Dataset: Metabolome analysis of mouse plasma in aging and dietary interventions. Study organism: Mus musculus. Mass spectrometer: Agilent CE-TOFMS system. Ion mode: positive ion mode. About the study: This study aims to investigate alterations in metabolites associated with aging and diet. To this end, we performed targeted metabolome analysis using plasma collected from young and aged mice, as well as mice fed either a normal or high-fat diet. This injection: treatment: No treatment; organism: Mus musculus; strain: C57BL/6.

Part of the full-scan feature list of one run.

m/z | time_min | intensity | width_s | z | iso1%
107.069 | 34.01 | 3.1e3 | 4 | - | -
66.028 | 34.03 | 8.4e3 | 5 | - | -
66.554 | 34.03 | 5.0e3 | 4 | - | -
66.846 | 34.03 | 3.5e3 | 6 | - | -
64.960 | 34.03 | 2.2e3 | 5 | - | -
162.996 | 34.04 | 3.3e3 | 11 | - | -
64.942 | 34.04 | 2.3e3 | 5 | - | -
67.370 | 34.05 | 2.5e3 | 7 | - | -
101.011 | 34.05 | 2.4e3 | 26 | - | -
55.037 | 34.06 | 1.0e4 | 19 | - | -
65.991 | 34.07 | 8.9e3 | 5 | - | -
93.061 | 34.08 | 6.4e3 | 3 | - | -
311.254 | 34.08 | 5.1e3 | 49 | - | -
66.634 | 34.10 | 4.4e3 | 5 | - | -
182.033 | 34.10 | 2.9e3 | 5 | - | -
413.323 | 34.14 | 3.7e3 | 132 | - | -
66.813 | 34.16 | 3.7e3 | 6 | - | -
67.418 | 34.16 | 2.3e3 | 5 | - | -
64.923 | 34.17 | 2.4e3 | 3 | - | -
65.944 | 34.18 | 9.1e3 | 10 | - | -
66.587 | 34.18 | 4.3e3 | 6 | - | -
203.078 | 34.18 | 2.2e3 | 10 | - | -
66.766 | 34.20 | 3.8e3 | 5 | - | -
64.975 | 34.21 | 2.5e3 | 5 | - | -
297.238 | 34.24 | 3.0e3 | 7 | - | -
195.033 | 34.24 | 2.4e3 | 11 | - | -
122.072 | 34.24 | 2.3e3 | 17 | - | -
97.211 | 34.25 | 2.2e3 | 4 | - | -
163.001 | 34.26 | 2.7e3 | 5 | - | -
67.285 | 34.27 | 2.6e3 | 4 | - | -
195.133 | 34.28 | 5.5e3 | 11 | - | -
487.358 | 34.28 | 2.8e3 | 15 | - | -
68.072 | 34.28 | 2.6e3 | 6 | - | -
61.242 | 34.30 | 3.5e3 | 11 | - | -
177.018 | 34.30 | 2.7e3 | 19 | - | -
68.019 | 34.31 | 3.7e3 | 7 | - | -
179.036 | 34.31 | 2.8e3 | 16 | - | -
66.028 | 34.33 | 8.6e3 | 6 | - | -
443.334 | 34.33 | 4.9e3 | 202 | - | -
107.072 | 34.33 | 3.5e3 | 39 | - | -
